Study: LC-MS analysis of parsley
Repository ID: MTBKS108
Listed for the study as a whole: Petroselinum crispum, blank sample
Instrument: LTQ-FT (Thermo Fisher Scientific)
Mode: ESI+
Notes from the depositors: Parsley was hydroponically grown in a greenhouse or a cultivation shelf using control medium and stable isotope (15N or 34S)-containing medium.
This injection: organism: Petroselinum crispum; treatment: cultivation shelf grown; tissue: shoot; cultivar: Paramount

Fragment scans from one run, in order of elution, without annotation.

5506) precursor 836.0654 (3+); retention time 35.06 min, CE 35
mz  Abundance
735.616  497
772.784  489
800.727  570
806.729  290
823.741  774
824.670  195
945.762  587
963.474  590
964.522  210
1001.362  247
1010.415  999
1074.213  189
1102.911  275
1104.187  386

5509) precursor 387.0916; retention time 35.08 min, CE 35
mz  Abundance
127.017  24
139.105  47
181.099  23
225.162  23
231.153  44
249.029  92
301.203  61
333.129  25
343.216  999
350.039  23
350.819  169
354.829  23
368.087  82
369.088  253

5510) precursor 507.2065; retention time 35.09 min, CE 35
mz  Abundance
182.844  63
309.208  58
326.255  123
327.252  266
331.184  999
345.159  442
354.981  59
431.307  93
453.109  130
456.467  63
463.312  97
471.271  579
489.253  759
497.946  119

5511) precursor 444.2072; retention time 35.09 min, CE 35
mz  Abundance
144.887  37
162.961  85
250.908  75
282.243  29
302.778  65
312.277  31
321.069  554
338.855  999
355.687  40
408.201  31
425.506  72
426.352  234
427.051  59
435.353  31

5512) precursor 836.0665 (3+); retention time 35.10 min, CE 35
mz  Abundance
667.554  233
716.853  342
735.534  396
736.357  465
772.980  547
800.683  363
823.726  999
824.523  296
881.355  269
945.531  285
963.558  440
1010.064  340
1010.897  849
1104.528  357

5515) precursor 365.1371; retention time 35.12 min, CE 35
mz  Abundance
202.088  32
235.057  999
346.419  360
347.225  501
355.663  31

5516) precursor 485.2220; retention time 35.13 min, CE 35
mz  Abundance
146.897  523
148.012  281
192.030  235
308.819  335
309.919  349
320.958  353
321.931  283
323.261  351
338.964  849
339.945  295
354.118  358
450.284  250
468.264  999
476.870  301

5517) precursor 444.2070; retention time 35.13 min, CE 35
mz  Abundance
145.011  52
162.884  120
250.927  52
282.093  29
302.828  80
320.206  189
321.014  826
338.382  201
339.062  999
356.040  40
425.268  40
426.340  222
427.048  77
435.031  41

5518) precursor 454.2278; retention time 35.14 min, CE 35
mz  Abundance
246.890  109
248.753  115
291.205  136
292.163  103
333.270  326
366.182  139
400.654  222
410.214  141
411.345  142
435.762  117
436.412  999
437.217  227
444.840  280
446.346  143

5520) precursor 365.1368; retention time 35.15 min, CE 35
mz  Abundance
235.037  999
319.223  32
328.229  23
347.225  523

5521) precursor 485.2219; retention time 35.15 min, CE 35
mz  Abundance
147.022  379
148.017  376
162.858  320
309.696  526
320.949  876
321.877  629
323.044  446
338.997  518
340.080  674
353.131  498
354.106  370
456.091  610
467.515  563
468.235  999

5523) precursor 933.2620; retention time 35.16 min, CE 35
mz  Abundance
271.033  999
771.378  59
847.427  47
848.334  98
849.211  21
905.327  44
910.860  25
914.401  56
920.388  34
921.059  26

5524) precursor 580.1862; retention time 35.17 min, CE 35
mz  Abundance
205.047  149
229.096  479
231.027  324
247.064  199
315.035  239
333.159  999
351.110  639
369.089  962
389.152  431
404.127  229
407.106  497
417.301  229
424.792  322
571.324  148

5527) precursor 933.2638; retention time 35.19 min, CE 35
mz  Abundance
271.149  999
433.201  43
684.398  23
684.998  35
771.304  72
813.279  26
840.072  22
847.083  25
847.981  63
883.981  52
914.296  36
915.304  28
917.818  32
920.421  23

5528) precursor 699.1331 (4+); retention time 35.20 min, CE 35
mz  Abundance
598.410  412
632.346  224
669.928  206
684.243  999
727.164  498
733.226  216
765.454  490
813.491  256
826.690  304
832.181  385
848.939  261
869.366  381
874.967  332
883.620  542

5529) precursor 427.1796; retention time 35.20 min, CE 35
mz  Abundance
149.949  38
268.844  31
282.187  67
288.191  51
295.093  999
299.115  34
306.199  24
338.923  46
381.099  33
383.316  60
390.996  41
408.185  55
409.192  82
417.913  42

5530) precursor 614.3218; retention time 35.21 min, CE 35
mz  Abundance
304.172  306
366.878  280
384.260  816
452.276  659
485.285  317
493.190  274
526.535  477
547.602  283
552.638  273
560.152  383
573.174  290
578.355  282
595.547  919
596.346  999

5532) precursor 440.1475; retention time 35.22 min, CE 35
mz  Abundance
422.167  999
423.279  94

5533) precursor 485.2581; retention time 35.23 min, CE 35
mz  Abundance
144.947  152
146.857  943
163.004  342
191.041  169
305.041  284
308.856  768
320.080  202
320.921  999
323.119  139
338.405  245
339.066  748
353.008  651
466.430  239
467.303  259

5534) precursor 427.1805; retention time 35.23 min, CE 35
mz  Abundance
150.073  49
282.149  41
295.075  999
339.122  36
408.184  24
409.168  94

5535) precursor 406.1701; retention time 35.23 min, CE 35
mz  Abundance
132.926  90
149.929  105
223.005  83
241.014  145
258.107  90
258.863  786
274.065  94
276.876  86
294.133  114
295.033  999
361.335  76
362.252  115
387.830  197
388.477  207

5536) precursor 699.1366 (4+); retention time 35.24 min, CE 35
mz  Abundance
598.395  377
632.282  299
647.831  245
684.227  999
686.052  244
727.171  297
765.292  360
832.157  297
848.503  243
868.984  197
875.328  185
883.398  362
884.085  283
948.552  216

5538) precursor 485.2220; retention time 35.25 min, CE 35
mz  Abundance
145.043  119
146.929  999
162.913  241
191.063  108
286.984  143
302.919  146
304.976  324
309.077  505
320.891  787
323.265  90
339.065  797
352.996  433
466.285  206
467.268  169

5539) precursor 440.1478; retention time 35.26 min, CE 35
mz  Abundance
422.233  999
423.223  99

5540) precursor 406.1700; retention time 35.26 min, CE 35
mz  Abundance
149.928  104
191.042  82
240.991  126
257.884  96
258.897  995
274.119  99
276.734  75
285.074  68
295.098  999
302.238  90
361.212  132
362.232  132
387.321  195
388.278  230

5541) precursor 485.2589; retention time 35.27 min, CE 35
mz  Abundance
144.967  127
147.028  662
163.003  189
191.053  126
287.089  121
305.001  236
308.908  610
320.273  320
321.000  579
323.120  92
338.877  999
353.092  328
466.335  209
467.351  145

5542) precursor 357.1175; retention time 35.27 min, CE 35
mz  Abundance
148.994  400
176.997  480
195.068  111
253.094  76
276.284  61
296.871  80
311.171  130
312.112  70
321.021  219
327.213  80
329.252  85
339.176  999
340.308  62
348.309  57

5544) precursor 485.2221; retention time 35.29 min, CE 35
mz  Abundance
145.153  117
146.905  855
162.867  226
287.143  132
302.826  78
305.001  275
308.800  719
320.121  126
320.872  999
323.088  115
338.936  975
352.992  336
466.337  186
467.208  138

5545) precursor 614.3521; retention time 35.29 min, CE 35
mz  Abundance
289.230  202
365.938  251
384.091  471
437.207  183
451.090  432
451.883  195
470.394  252
509.326  181
568.422  284
569.033  215
570.373  285
579.965  179
595.303  174
596.281  999

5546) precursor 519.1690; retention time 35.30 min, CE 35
mz  Abundance
162.941  94
325.184  126
335.072  102
338.999  143
357.170  999
387.303  114
432.216  100
443.157  95
459.700  123
473.144  800
483.448  104
500.294  275
501.179  471
509.589  140

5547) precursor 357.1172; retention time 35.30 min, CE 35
mz  Abundance
148.882  212
176.948  607
194.961  124
252.127  61
269.067  86
296.937  70
310.253  86
311.170  82
313.176  103
321.212  81
327.263  69
338.248  537
339.156  999
340.112  196

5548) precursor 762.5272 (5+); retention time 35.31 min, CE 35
mz  Abundance
728.543  111
732.044  62
744.473  91
747.969  106
751.486  403
853.717  341
854.377  87
877.801  82
882.491  498
906.182  120
910.206  498
914.635  999
915.355  268
920.136  76

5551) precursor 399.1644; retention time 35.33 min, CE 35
mz  Abundance
131.031  212
147.950  24
160.945  47
163.023  643
201.156  122
205.204  38
219.069  84
237.101  999
295.918  31
363.314  42
380.452  28
381.142  111
381.981  58
389.896  38

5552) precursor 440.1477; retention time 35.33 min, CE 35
mz  Abundance
422.236  999
423.217  539
424.281  44

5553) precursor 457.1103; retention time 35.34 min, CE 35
mz  Abundance
359.193  27
439.196  999

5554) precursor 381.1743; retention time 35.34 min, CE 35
mz  Abundance
173.181  149
219.263  210
261.121  950
285.194  188
297.335  193
328.279  210
335.228  352
337.173  237
344.310  170
345.226  251
356.074  189
358.398  184
363.390  999
371.762  292

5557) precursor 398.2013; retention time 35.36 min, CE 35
mz  Abundance
149.927  65
201.017  110
219.211  145
230.916  84
258.326  95
258.961  206
282.217  80
285.236  54
294.876  999
312.939  138
357.201  82
363.058  100
379.990  341
381.007  248

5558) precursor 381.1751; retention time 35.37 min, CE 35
mz  Abundance
197.069  86
261.190  722
297.138  169
318.318  112
320.279  111
321.169  98
326.122  99
334.950  204
337.248  136
345.313  85
362.380  910
363.321  999
364.250  187
371.718  107

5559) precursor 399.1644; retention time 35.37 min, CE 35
mz  Abundance
131.043  192
148.026  24
161.061  51
163.086  713
175.075  28
201.059  101
205.158  40
219.092  130
237.024  999
258.747  26
294.978  35
295.907  41
381.116  151
382.117  29

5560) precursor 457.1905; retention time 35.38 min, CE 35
mz  Abundance
359.276  28
439.205  999

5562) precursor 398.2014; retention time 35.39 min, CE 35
mz  Abundance
150.102  37
183.013  44
200.972  176
219.082  203
240.923  34
258.068  82
259.004  298
294.982  999
312.749  113
334.913  61
357.089  39
363.062  140
380.159  187
381.076  180

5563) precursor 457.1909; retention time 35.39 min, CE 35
mz  Abundance
359.226  26
439.153  999

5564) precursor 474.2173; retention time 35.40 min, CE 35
mz  Abundance
280.843  41
306.197  41
312.181  53
320.901  436
327.122  116
338.838  999
345.121  139
428.167  48
429.415  65
430.412  55
438.178  53
455.479  148
456.274  443
456.924  509

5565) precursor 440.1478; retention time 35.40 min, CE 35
mz  Abundance
279.038  20
422.209  999
423.206  958
424.212  62

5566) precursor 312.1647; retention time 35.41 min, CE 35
mz  Abundance
150.097  20
163.091  33
258.804  33
266.230  24
270.212  21
271.126  28
280.074  32
284.177  38
294.240  351
294.897  999
297.222  36

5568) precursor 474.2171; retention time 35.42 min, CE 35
mz  Abundance
163.108  36
280.816  25
302.934  24
309.346  36
312.241  31
320.304  80
321.052  330
327.213  85
338.810  999
342.206  39
345.203  226
399.001  38
429.224  94
430.305  80

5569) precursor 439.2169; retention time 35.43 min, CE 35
mz  Abundance
243.142  85
258.999  175
260.022  251
277.147  193
289.167  94
306.943  213
341.061  114
359.145  194
393.189  161
396.294  100
403.240  144
420.331  250
421.205  999
422.101  324

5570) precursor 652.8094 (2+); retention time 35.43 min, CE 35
mz  Abundance
444.377  999
445.489  143
501.928  193
502.546  64
557.485  194
558.792  67
559.404  142
644.114  87
688.427  125
817.560  259
818.644  61
861.385  543
862.340  163
1002.713  54

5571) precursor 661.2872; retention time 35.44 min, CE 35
mz  Abundance
302.108  431
373.140  156
401.192  999
444.272  424
448.515  165
470.882  436
485.029  184
496.316  151
514.209  783
540.869  163
553.751  139
577.395  201
629.036  180
643.315  898

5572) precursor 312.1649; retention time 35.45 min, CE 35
mz  Abundance
150.102  39
162.885  66
252.070  22
266.255  38
280.095  22
284.259  24
293.713  57
294.343  305
294.970  999

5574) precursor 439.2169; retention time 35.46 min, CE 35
mz  Abundance
259.206  230
260.133  147
277.096  146
289.206  86
306.699  136
341.105  158
359.295  205
392.949  139
396.169  129
403.011  98
420.245  244
421.184  999
422.129  143
424.204  87

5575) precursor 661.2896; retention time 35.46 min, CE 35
mz  Abundance
302.169  302
373.177  318
401.078  999
471.235  278
498.511  331
499.556  294
514.290  930
526.420  249
601.202  494
622.909  393
628.790  222
640.107  411
643.382  491
652.222  301

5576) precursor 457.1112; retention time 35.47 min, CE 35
mz  Abundance
359.239  34
439.181  999

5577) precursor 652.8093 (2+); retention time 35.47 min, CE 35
mz  Abundance
444.376  999
445.390  149
502.079  282
557.540  174
559.150  301
566.354  81
615.669  80
634.334  61
688.456  150
689.520  60
817.628  289
818.574  72
861.416  687
862.496  176

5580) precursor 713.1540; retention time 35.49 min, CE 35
mz  Abundance
303.053  999
345.063  91
419.206  33
447.314  21
465.170  470
525.379  28
532.207  26
533.214  53
551.174  217
676.310  29
694.201  37
695.280  92

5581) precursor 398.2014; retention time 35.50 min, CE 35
mz  Abundance
130.953  127
135.087  572
163.014  354
164.055  123
192.969  364
213.078  127
231.012  320
237.059  580
238.137  294
346.356  335
347.138  444
354.962  386
365.117  999
381.775  177

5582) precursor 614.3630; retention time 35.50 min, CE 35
mz  Abundance
357.285  207
366.428  122
420.186  142
424.457  130
438.275  167
452.198  157
474.862  212
506.741  150
513.531  152
526.224  128
565.561  129
570.420  138
578.071  419
596.240  999

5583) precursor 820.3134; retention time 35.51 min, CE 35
mz  Abundance
288.078  320
527.423  189
556.292  206
580.424  382
599.548  270
625.582  222
663.559  195
669.476  363
672.235  435
674.273  818
688.253  999
696.488  417
730.713  439
802.543  495

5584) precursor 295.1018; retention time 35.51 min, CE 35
mz  Abundance
96.977  88
115.027  160
120.078  106
127.058  43
132.974  108
145.025  158
150.014  999
162.870  130
166.029  644
241.009  81
249.158  122
259.023  205
276.079  45
277.116  408

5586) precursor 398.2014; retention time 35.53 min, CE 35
mz  Abundance
135.031  454
163.007  203
193.074  114
213.039  124
231.094  271
237.067  328
238.048  112
346.337  148
347.138  383
355.034  126
364.229  180
364.960  999
382.261  186
383.046  195
